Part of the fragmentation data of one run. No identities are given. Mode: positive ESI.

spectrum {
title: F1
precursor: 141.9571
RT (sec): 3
125.0306 [42]
121.9659 [63]
120.9800 [61]
120.0427 [73]
118.9712 [52]
118.0343 [70]
111.0371 [75]
102.0332 [70]
98.9821 [67]
97.0276 [1000]
88.0223 [727]
86.9518 [49]
84.9599 [49]
56.9641 [227]
}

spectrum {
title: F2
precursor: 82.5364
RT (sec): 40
81.0323 [137]
80.0336 [1000]
79.0042 [29]
78.0310 [35]
77.0081 [66]
71.0282 [396]
58.9972 [48]
53.0118 [37]
}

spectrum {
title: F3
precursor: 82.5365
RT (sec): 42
81.0330 [107]
80.0340 [1000]
78.0334 [31]
77.0077 [92]
72.0274 [52]
71.0286 [406]
69.0265 [78]
62.0226 [21]
60.0209 [22]
58.9969 [94]
}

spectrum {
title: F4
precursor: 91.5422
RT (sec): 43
89.0397 [66]
82.0132 [106]
81.0330 [50]
80.0340 [1000]
77.0078 [26]
72.0274 [44]
71.0286 [850]
62.0232 [81]
58.9972 [48]
}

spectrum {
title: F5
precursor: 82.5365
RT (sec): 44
81.0326 [165]
80.0338 [1000]
79.0049 [20]
78.0320 [55]
77.0074 [68]
72.0273 [77]
71.0285 [497]
69.0265 [87]
62.0233 [36]
60.0211 [32]
58.9971 [99]
}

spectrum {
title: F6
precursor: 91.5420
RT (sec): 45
89.0396 [61]
83.0377 [21]
82.0132 [90]
81.0328 [52]
80.0339 [1000]
77.0078 [29]
72.0275 [40]
71.0285 [736]
62.0233 [68]
58.9970 [41]
}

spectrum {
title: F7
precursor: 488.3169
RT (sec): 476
488.3167 [476]
160.1323 [98]
115.1302 [96]
114.1267 [1000]
}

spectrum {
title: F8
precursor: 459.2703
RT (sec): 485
459.2691 [190]
315.1410 [90]
300.1484 [202]
299.1462 [1000]
297.1305 [133]
281.1363 [272]
279.1210 [97]
263.1247 [187]
172.0130 [73]
171.0125 [692]
155.0179 [159]
153.0019 [181]
137.0071 [408]
121.0124 [435]
}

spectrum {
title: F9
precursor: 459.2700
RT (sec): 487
459.2700 [272]
315.1407 [87]
300.1485 [202]
299.1468 [1000]
297.1310 [113]
282.1391 [72]
281.1358 [296]
279.1202 [77]
263.1260 [197]
171.0124 [704]
155.0178 [160]
153.0021 [234]
137.0072 [417]
121.0126 [481]
}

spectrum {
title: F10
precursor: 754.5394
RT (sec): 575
754.5392 [1000]
752.5428 [5]
723.5184 [9]
722.5199 [27]
720.5281 [7]
719.5193 [10]
718.5127 [9]
526.3330 [8]
446.3456 [6]
184.0729 [22]
}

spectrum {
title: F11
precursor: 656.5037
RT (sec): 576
656.5038 [1000]
654.4922 [8]
599.3658 [8]
474.3735 [10]
400.2651 [12]
363.2090 [17]
279.1729 [8]
215.1416 [8]
184.0708 [7]
149.0951 [17]
147.0473 [7]
121.1003 [8]
109.1000 [20]
89.0599 [9]
}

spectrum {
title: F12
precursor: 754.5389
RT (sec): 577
754.5383 [1000]
723.5197 [10]
722.5135 [21]
719.5204 [16]
446.3419 [10]
396.3062 [8]
184.0710 [16]
}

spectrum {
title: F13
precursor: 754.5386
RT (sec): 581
754.5392 [1000]
752.5627 [65]
735.5556 [23]
734.5494 [44]
723.5243 [9]
722.5179 [13]
455.3847 [10]
446.3462 [8]
396.3065 [17]
391.1699 [9]
380.3097 [8]
279.1422 [13]
185.0742 [13]
184.0719 [172]
}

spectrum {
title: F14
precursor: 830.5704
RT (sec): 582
830.5697 [1000]
828.5724 [13]
828.5513 [22]
827.5785 [7]
826.5718 [9]
810.5740 [7]
809.5664 [6]
799.5521 [11]
798.5449 [23]
526.3335 [6]
522.3702 [8]
504.3637 [8]
285.2408 [11]
184.0729 [43]
}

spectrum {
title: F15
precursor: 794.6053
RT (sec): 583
794.6075 [1000]
792.5864 [11]
778.6045 [59]
777.6010 [184]
776.5960 [365]
774.5795 [17]
603.5312 [22]
551.5001 [11]
474.3769 [12]
314.2755 [16]
313.2704 [78]
303.2295 [12]
195.0008 [11]
184.0727 [63]
}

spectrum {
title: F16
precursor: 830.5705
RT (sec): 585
830.5699 [1000]
828.5555 [6]
809.5641 [5]
799.5480 [12]
798.5405 [17]
526.3336 [9]
522.3755 [8]
504.3636 [8]
184.0719 [21]
}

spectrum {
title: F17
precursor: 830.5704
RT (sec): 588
830.5696 [1000]
828.5955 [17]
828.5552 [6]
827.5925 [5]
826.5776 [5]
811.5964 [5]
810.6041 [6]
810.5793 [11]
799.5476 [10]
798.5403 [20]
526.3339 [9]
522.3727 [8]
504.3627 [5]
184.0732 [36]
}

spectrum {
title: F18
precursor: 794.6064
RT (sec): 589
794.6068 [1000]
792.5954 [19]
778.6058 [26]
778.5827 [17]
777.5999 [161]
776.5971 [309]
774.5784 [33]
773.5678 [16]
539.2828 [17]
314.2735 [25]
313.2707 [75]
239.2349 [14]
195.0029 [26]
184.0730 [56]
}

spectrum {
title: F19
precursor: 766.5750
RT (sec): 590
766.5731 [21]
763.5851 [21]
751.5759 [40]
750.5707 [141]
749.5695 [521]
748.5645 [1000]
184.0725 [47]
}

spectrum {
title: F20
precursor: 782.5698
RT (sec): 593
782.5702 [1000]
780.5562 [11]
779.5798 [6]
751.5465 [11]
750.5452 [22]
526.3340 [6]
184.0719 [22]
}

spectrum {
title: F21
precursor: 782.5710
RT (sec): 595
782.5698 [1000]
751.5468 [9]
750.5439 [19]
526.3314 [5]
474.3743 [6]
456.3645 [6]
184.0723 [14]
}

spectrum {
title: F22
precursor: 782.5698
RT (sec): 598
782.5700 [1000]
780.5905 [13]
763.5826 [8]
762.5801 [18]
751.5488 [8]
750.5464 [16]
526.3344 [5]
474.3761 [7]
456.3635 [5]
184.0722 [27]
}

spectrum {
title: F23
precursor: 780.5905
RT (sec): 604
780.5908 [746]
778.5524 [118]
777.5984 [24]
765.5888 [23]
764.5880 [112]
763.5846 [459]
762.5812 [1000]
762.5303 [22]
184.0719 [164]
}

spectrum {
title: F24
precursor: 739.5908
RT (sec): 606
739.5912 [1000]
438.3732 [22]
437.3694 [114]
396.3076 [23]
380.3036 [11]
379.2997 [91]
378.2966 [417]
263.2346 [9]
116.0698 [47]
70.0642 [14]
60.0801 [18]
}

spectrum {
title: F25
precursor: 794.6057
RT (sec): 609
779.6036 [22]
778.6021 [131]
777.5999 [496]
776.5962 [1000]
313.2708 [28]
}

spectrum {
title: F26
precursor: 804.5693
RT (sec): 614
804.5694 [1000]
521.3604 [5]
520.3586 [18]
503.3505 [8]
502.3489 [24]
184.0725 [22]
}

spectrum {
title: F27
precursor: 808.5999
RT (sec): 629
808.6003 [1000]
806.5847 [94]
522.3741 [11]
504.3634 [15]
}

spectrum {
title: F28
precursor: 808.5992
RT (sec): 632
808.5997 [1000]
806.5844 [29]
522.3735 [11]
504.3629 [14]
}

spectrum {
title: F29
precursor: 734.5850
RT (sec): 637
734.5853 [1000]
732.5696 [94]
474.3742 [5]
}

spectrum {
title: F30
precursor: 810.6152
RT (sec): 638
810.6147 [1000]
808.5992 [315]
522.3734 [12]
506.3788 [9]
504.3632 [11]
}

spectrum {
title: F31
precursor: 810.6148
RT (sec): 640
810.6147 [1000]
808.5991 [235]
524.3882 [5]
522.3739 [12]
506.3783 [10]
504.3629 [10]
}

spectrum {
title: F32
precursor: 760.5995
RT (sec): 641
760.6008 [1000]
758.5850 [113]
504.3631 [6]
474.3738 [7]
456.3636 [6]
}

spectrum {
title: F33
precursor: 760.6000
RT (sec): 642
760.6007 [1000]
758.5847 [65]
504.3629 [6]
474.3737 [6]
456.3633 [5]
}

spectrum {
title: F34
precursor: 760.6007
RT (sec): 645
760.6007 [1000]
758.5849 [52]
504.3634 [7]
474.3743 [7]
456.3636 [6]
}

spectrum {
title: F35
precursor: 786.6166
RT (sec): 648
786.6158 [1000]
784.6008 [114]
783.5848 [6]
522.3735 [10]
504.3634 [7]
500.3903 [6]
482.3792 [10]
}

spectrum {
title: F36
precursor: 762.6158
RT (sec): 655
762.6163 [1000]
760.6008 [243]
759.5892 [10]
506.3794 [7]
474.3739 [10]
456.3636 [7]
336.2585 [8]
335.2550 [38]
305.2083 [10]
}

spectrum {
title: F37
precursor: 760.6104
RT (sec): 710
760.6013 [1000]
758.5857 [66]
523.3783 [22]
522.3751 [91]
504.3645 [27]
500.3898 [49]
498.3740 [36]
497.3625 [21]
496.3577 [73]
475.3771 [58]
474.3744 [225]
339.2858 [40]
299.2553 [24]
236.1474 [42]
}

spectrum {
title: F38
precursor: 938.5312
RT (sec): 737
879.5167 [41]
662.2388 [51]
661.2406 [111]
660.2368 [193]
630.2169 [43]
629.2156 [106]
628.2113 [133]
604.2255 [48]
603.2249 [232]
602.2265 [532]
601.2239 [1000]
556.1851 [88]
555.1819 [167]
525.2089 [34]
}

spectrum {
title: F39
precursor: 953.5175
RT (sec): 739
678.2263 [41]
677.2261 [166]
676.2269 [358]
675.2237 [740]
672.2693 [36]
671.2645 [51]
661.2082 [44]
646.2017 [56]
645.2006 [222]
644.2008 [507]
643.1979 [1000]
639.2387 [66]
616.2108 [61]
601.1884 [49]
}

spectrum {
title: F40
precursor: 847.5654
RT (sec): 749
847.5665 [781]
571.2769 [62]
570.2737 [302]
569.2701 [1000]
568.2635 [390]
553.2427 [22]
551.2598 [40]
}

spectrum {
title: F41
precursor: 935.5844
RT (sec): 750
935.5817 [1000]
658.2903 [158]
657.2863 [464]
656.2773 [130]
653.2548 [80]
640.2809 [114]
639.2767 [260]
621.2646 [142]
602.2280 [73]
601.2252 [181]
552.2657 [128]
551.2598 [307]
504.2423 [241]
503.2395 [719]
}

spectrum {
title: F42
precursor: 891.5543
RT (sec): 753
891.5540 [166]
849.5429 [67]
615.2640 [67]
614.2625 [291]
613.2591 [1000]
612.2525 [898]
572.2507 [50]
571.2503 [193]
570.2726 [32]
570.2472 [63]
569.2699 [119]
569.2346 [50]
568.2625 [62]
495.2303 [47]
}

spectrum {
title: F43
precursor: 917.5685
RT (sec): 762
917.5698 [191]
830.5605 [27]
641.2828 [46]
640.2790 [237]
639.2756 [616]
638.2684 [87]
607.2495 [51]
579.2548 [24]
553.2692 [111]
552.2648 [495]
551.2604 [1000]
}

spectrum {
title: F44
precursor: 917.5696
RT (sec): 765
917.5698 [182]
830.5627 [24]
641.2816 [54]
640.2784 [240]
639.2754 [621]
638.2678 [91]
608.2538 [20]
607.2506 [43]
579.2535 [26]
553.2684 [96]
552.2646 [474]
551.2604 [1000]
}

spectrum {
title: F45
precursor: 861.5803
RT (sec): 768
861.5809 [1000]
830.5627 [20]
829.5624 [22]
585.2903 [68]
584.2877 [334]
583.2852 [826]
583.2446 [23]
582.2775 [403]
551.2590 [27]
}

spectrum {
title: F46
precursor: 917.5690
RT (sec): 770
917.5698 [395]
886.5486 [91]
885.5440 [140]
641.2819 [71]
640.2783 [379]
639.2752 [1000]
638.2671 [122]
622.2686 [78]
621.2647 [198]
607.2493 [160]
580.2585 [93]
579.2548 [231]
552.2665 [106]
551.2603 [103]
}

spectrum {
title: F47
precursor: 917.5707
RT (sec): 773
917.5692 [399]
886.5477 [83]
885.5443 [132]
641.2808 [80]
640.2781 [400]
639.2748 [1000]
638.2675 [111]
622.2680 [86]
621.2650 [207]
608.2527 [64]
607.2491 [156]
580.2585 [110]
579.2548 [253]
552.2671 [87]
}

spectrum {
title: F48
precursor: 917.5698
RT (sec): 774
917.5701 [392]
886.5475 [78]
885.5450 [126]
641.2814 [78]
640.2785 [390]
639.2748 [1000]
638.2667 [123]
622.2681 [86]
621.2646 [222]
607.2492 [160]
580.2582 [114]
579.2544 [267]
552.2667 [86]
551.2599 [70]
}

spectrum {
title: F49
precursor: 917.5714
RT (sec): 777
917.5700 [387]
886.5477 [73]
885.5449 [125]
641.2815 [81]
640.2784 [370]
639.2754 [1000]
638.2678 [124]
622.2682 [91]
621.2645 [228]
607.2489 [164]
580.2584 [118]
579.2546 [271]
552.2664 [91]
551.2604 [68]
}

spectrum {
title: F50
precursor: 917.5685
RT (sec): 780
917.5691 [365]
886.5471 [82]
885.5430 [129]
641.2798 [78]
640.2777 [390]
639.2748 [1000]
638.2667 [118]
622.2680 [94]
621.2643 [215]
607.2491 [154]
580.2592 [114]
579.2541 [260]
552.2672 [91]
551.2587 [67]
}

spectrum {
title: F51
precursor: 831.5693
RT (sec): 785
831.5711 [1000]
829.5602 [12]
555.2850 [26]
554.2789 [158]
554.2466 [12]
553.2737 [471]
552.2674 [268]
552.2325 [13]
550.2452 [15]
549.2409 [10]
503.2336 [16]
}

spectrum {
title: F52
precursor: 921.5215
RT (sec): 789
918.5738 [36]
917.5715 [45]
646.2256 [53]
645.2233 [138]
644.2288 [174]
643.2261 [459]
642.2188 [90]
640.2791 [71]
639.2753 [173]
628.2170 [102]
627.2145 [293]
626.2185 [389]
625.2158 [1000]
579.2554 [45]
}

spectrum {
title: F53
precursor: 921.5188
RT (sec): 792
917.5713 [28]
646.2260 [56]
645.2233 [178]
644.2278 [221]
643.2253 [504]
642.2173 [91]
640.2784 [63]
639.2748 [90]
628.2170 [97]
627.2138 [317]
626.2181 [393]
625.2147 [1000]
607.2500 [28]
579.2538 [35]
}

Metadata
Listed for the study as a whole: Taonia atomaria, Dictyota dichotoma, Dictyota spiralis, Padina pavonica
Acquired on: HR-LCMS q-Tof
Study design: Surface extracts (5 s methanol) and total extracts (24 h methanol) of four brown algae species were profiled by LC-MS. The design allows comparison of surface versus whole-tissue metabolomes across species.
This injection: material: brown alga thallus
Data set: 4 seaweed surface and total metabolome Villefranche CMAPO project
Accession: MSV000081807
